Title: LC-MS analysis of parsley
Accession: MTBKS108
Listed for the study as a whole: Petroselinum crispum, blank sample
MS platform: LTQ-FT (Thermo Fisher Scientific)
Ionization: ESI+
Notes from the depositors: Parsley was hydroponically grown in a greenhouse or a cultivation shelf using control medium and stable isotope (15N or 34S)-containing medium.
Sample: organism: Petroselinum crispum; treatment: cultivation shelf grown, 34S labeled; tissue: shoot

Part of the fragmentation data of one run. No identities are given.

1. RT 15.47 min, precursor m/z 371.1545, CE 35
	352.916=100
	339.044=19
	278.041=25
	245.038=23
	237.210=27
	196.897=21
	177.017=50
	163.009=25

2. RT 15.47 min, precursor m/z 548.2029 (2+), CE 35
	531.203=6
	530.291=13
	512.326=9
	503.183=11
	450.025=21
	443.990=100
	443.124=10
	424.055=6
	419.025=5
	386.153=7
	342.051=6
	340.874=6
	340.157=54
	236.060=6

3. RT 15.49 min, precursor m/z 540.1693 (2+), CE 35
	522.991=56
	493.944=87
	451.182=88
	369.649=49
	348.015=100
	274.958=93

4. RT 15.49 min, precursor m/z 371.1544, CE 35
	354.288=26
	353.327=100
	327.382=45
	324.954=16
	289.683=69
	282.250=34
	258.709=20
	255.006=16
	238.772=28
	236.967=51
	228.083=20
	177.159=21
	162.191=28
	156.971=47

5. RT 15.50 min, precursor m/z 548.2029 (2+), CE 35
	531.258=5
	530.334=6
	520.665=5
	486.003=7
	449.989=16
	443.956=100
	436.057=5
	386.186=5
	376.165=5
	357.076=7
	341.413=7
	340.089=70
	339.119=7
	282.125=6

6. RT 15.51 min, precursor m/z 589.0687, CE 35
	571.135=6
	544.105=2
	427.040=100
	425.986=4
	409.092=56
	397.076=23
	391.013=14
	373.105=3
	366.961=22
	336.891=8
	319.030=4
	306.978=21
	277.057=12

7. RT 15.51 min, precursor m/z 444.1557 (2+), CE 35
	471.144=12
	427.004=11
	418.929=3
	416.692=3
	401.507=7
	399.148=6
	340.121=100
	338.968=2
	315.285=3

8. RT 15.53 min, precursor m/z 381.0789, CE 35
	363.172=26
	362.167=7
	336.985=5
	336.117=20
	335.109=4
	319.185=3
	247.018=2
	219.025=89
	200.992=100
	179.098=2
	129.976=2

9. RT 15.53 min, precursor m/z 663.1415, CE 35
	455.048=100
	437.148=9

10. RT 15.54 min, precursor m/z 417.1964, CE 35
	399.031=100
	352.333=24
	342.878=20
	339.077=14

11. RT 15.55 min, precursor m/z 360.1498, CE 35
	343.041=20
	342.420=100
	324.851=69
	193.941=8
	163.017=5
	156.085=7

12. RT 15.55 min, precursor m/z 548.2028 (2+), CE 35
	530.517=3
	503.368=6
	487.159=4
	486.110=4
	471.272=3
	444.010=100
	433.150=2
	386.283=4
	377.200=3
	347.967=2
	340.860=5
	340.126=40
	304.561=2
	236.005=9

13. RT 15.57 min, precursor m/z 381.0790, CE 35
	363.083=23
	362.149=7
	336.112=6
	251.058=3
	219.036=100
	201.022=100

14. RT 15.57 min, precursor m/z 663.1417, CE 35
	455.105=100
	454.334=9
	437.044=5

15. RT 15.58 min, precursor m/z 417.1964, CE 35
	401.082=35
	399.472=100
	397.195=45
	371.097=54
	369.274=31
	367.126=26
	356.081=22
	329.257=27
	254.023=18
	224.090=31
	176.059=22

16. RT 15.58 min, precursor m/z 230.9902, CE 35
	216.205=29
	214.125=22
	213.118=98
	212.073=100
	199.078=15
	185.950=9
	184.896=75
	183.923=55
	167.844=25
	161.180=9
	143.134=46
	126.074=12
	110.925=28
	68.918=8

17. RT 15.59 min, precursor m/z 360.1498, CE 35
	351.175=6
	343.009=81
	342.346=25
	336.723=4
	324.905=100
	314.260=3
	303.364=3
	288.970=10
	276.234=5
	270.156=3
	195.084=4
	179.937=2

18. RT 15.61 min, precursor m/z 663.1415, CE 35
	455.177=100
	454.482=20
	437.052=4

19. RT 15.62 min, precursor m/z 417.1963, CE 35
	398.849=100
	397.206=15
	339.029=20
	313.106=11
	302.250=18

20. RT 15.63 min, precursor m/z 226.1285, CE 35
	208.847=100
	180.086=2
	162.875=10

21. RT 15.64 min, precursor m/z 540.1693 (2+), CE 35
	522.314=66
	449.950=100
	441.916=36
	378.311=52

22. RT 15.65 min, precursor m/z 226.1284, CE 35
	208.785=100
	162.948=9

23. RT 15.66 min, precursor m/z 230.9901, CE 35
	216.090=30
	213.081=100
	212.030=65
	208.065=12
	207.121=34
	203.181=11
	200.122=13
	183.990=51
	171.068=16
	167.903=17
	159.161=16
	142.930=23
	139.917=18
	114.018=11

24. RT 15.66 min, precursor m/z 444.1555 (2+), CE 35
	427.502=2
	400.644=2
	399.447=4
	398.414=5
	342.366=2
	340.149=100
	319.867=2
	317.166=3
	152.921=2

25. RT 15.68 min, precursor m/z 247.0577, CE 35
	232.225=16
	229.154=100
	219.009=10
	218.172=4
	200.988=33
	187.171=6
	177.080=5
	174.880=6
	173.089=10
	171.820=14
	168.995=5
	157.086=5
	126.946=6
	85.945=69

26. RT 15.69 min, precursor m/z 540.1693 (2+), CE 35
	522.334=100
	435.332=100
	380.922=89

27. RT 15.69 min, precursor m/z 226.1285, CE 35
	208.828=100
	162.820=10

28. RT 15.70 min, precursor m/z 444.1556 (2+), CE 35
	471.214=9
	427.186=2
	425.318=3
	399.289=12
	398.147=2
	341.430=3
	340.038=100
	233.604=2

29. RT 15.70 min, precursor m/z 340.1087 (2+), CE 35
	471.146=79
	425.041=33
	365.054=5
	330.996=3
	317.004=48
	295.973=12
	294.073=4
	235.936=100
	212.972=13
	208.907=14
	192.050=4
	162.946=30
	144.998=13
	126.989=2

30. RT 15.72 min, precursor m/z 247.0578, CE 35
	232.046=15
	229.116=100
	218.207=4
	204.944=4
	201.200=14
	199.034=5
	188.176=5
	187.126=10
	172.896=16
	172.084=11
	169.012=6
	156.171=4
	136.956=4
	85.947=54

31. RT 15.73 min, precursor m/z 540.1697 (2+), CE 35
	369.029=100
	328.227=68

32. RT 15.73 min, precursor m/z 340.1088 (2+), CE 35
	471.147=88
	469.196=2
	425.022=37
	365.027=4
	316.976=50
	295.965=11
	294.012=4
	235.909=100
	213.000=16
	209.001=15
	192.070=3
	162.911=30
	144.950=13
	126.969=4

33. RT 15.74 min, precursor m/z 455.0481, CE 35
	437.037=100
	419.143=9
	393.096=6
	351.089=3
	349.151=14
	320.974=2
	319.079=2
	307.072=3

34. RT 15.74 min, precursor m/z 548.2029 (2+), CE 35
	746.297=21
	531.521=24
	530.488=22
	444.354=100
	362.673=35
	345.313=16
	341.442=22
	320.947=20
	298.578=22

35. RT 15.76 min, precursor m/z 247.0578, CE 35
	231.889=5
	229.090=100
	225.931=3
	218.963=7
	211.002=2
	201.022=13
	200.017=4
	187.021=3
	171.899=7
	166.963=2
	155.055=4
	151.079=2
	119.070=2
	85.920=40

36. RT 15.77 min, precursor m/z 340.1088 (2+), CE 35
	471.114=85
	469.155=3
	425.070=37
	365.096=5
	316.958=51
	296.066=9
	294.080=3
	235.943=100
	212.973=13
	208.854=15
	192.077=4
	162.914=27
	144.950=13
	126.961=3

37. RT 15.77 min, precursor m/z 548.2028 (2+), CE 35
	525.230=27
	494.408=12
	481.989=50
	450.982=21
	445.089=24
	444.056=27
	418.040=18
	394.884=25
	340.935=100

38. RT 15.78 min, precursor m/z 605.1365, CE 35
	471.163=7
	397.194=100

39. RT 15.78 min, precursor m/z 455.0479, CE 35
	437.069=100
	419.023=9
	393.106=7
	351.091=3
	349.053=14
	319.054=3
	307.008=3

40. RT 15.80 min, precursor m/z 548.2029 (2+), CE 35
	529.778=39
	503.633=43
	431.107=72
	400.180=36
	356.049=72
	340.184=100
	304.376=39

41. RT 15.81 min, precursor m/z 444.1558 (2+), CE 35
	678.732=24
	389.736=24
	357.702=14
	340.108=100
	310.363=20
	296.184=25
	279.895=16

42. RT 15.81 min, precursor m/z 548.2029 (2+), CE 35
	505.375=38
	445.027=41
	444.413=100
	415.347=29
	402.930=50
	399.232=32
	398.585=51
	386.862=35
	377.082=44
	363.858=100
	341.095=76
	311.530=38
	255.159=23

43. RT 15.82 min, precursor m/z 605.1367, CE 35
	500.601=2
	471.260=4
	397.116=100

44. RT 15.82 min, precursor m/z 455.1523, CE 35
	437.064=100
	419.101=11
	409.130=2
	393.132=6
	351.072=3
	349.155=17
	321.065=3
	319.080=3
	263.049=2

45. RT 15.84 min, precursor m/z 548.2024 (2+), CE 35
	530.425=10
	503.271=17
	501.674=7
	457.793=12
	447.291=8
	443.946=100
	392.601=14
	336.991=13
	309.538=7

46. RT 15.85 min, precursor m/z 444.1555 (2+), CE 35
	398.072=41
	363.051=39
	347.903=48
	340.052=100

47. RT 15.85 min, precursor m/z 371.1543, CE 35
	362.016=21
	355.171=14
	353.238=100
	352.299=19
	342.265=23
	335.995=17
	334.859=19
	325.117=51
	309.211=63
	280.938=27
	237.109=41

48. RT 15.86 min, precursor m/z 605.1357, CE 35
	561.432=3
	471.247=6
	397.174=100

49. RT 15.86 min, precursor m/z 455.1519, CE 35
	437.027=100
	419.169=9
	409.097=2
	393.110=7
	351.139=4
	349.177=13
	319.106=2
	307.049=2

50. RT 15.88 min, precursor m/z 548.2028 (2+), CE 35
	530.213=49
	524.857=24
	485.973=24
	444.296=54
	428.279=70
	361.971=100
	339.987=66
	309.058=27
	301.100=27
	297.302=30
	280.972=35
	177.281=54

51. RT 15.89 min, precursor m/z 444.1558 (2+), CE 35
	426.549=55
	400.506=29
	397.991=100
	348.835=52
	268.616=39
	232.227=36

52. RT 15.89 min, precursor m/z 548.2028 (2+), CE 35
	530.758=2
	524.250=3
	452.449=3
	451.084=4
	449.712=3
	443.842=100
	362.679=3
	341.122=3
	340.103=48
	338.811=2
	176.739=3

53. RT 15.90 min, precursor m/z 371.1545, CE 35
	353.128=89
	334.777=14
	327.048=10
	324.363=20
	323.238=13
	309.147=63
	280.774=26
	266.291=22
	237.144=100
	208.984=16
	163.074=21

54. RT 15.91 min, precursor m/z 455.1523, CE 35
	437.042=100
	419.159=9
	409.096=2
	393.161=7
	351.061=2
	349.129=15
	319.052=2
	307.088=4
	263.046=3

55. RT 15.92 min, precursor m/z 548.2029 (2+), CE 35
	770.771=4
	530.723=11
	499.191=4
	471.077=6
	453.411=6
	449.858=10
	443.904=100
	429.893=4
	397.118=4
	391.152=4
	376.197=9
	362.734=6
	340.081=99
	310.124=3

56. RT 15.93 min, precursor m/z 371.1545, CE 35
	355.227=26
	353.399=100
	342.762=15
	324.663=14
	317.988=31
	309.240=56
	288.910=21
	283.252=20
	280.842=67
	254.970=25
	237.059=22
	187.056=14
	177.224=24
	132.859=15

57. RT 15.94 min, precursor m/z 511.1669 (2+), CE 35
	493.389=76
	465.316=94
	421.076=100
	382.006=71
	331.277=47

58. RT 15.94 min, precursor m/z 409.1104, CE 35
	391.078=100
	363.025=10
	347.007=7
	319.041=9
	275.050=5
	263.061=2
	247.099=2

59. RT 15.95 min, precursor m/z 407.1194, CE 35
	389.173=24
	383.890=15
	345.394=10
	319.112=11
	306.848=14
	302.878=100
	302.207=29
	298.965=11
	273.097=13
	259.142=10
	245.141=10
	215.011=10
	199.147=10
	175.169=10

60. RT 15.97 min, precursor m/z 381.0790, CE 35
	372.268=2
	363.007=63
	345.166=21
	337.179=3
	336.213=11
	335.077=4
	309.012=4
	290.999=3
	285.358=3
	277.182=3
	219.047=91
	200.984=100
	130.163=3
	129.053=2
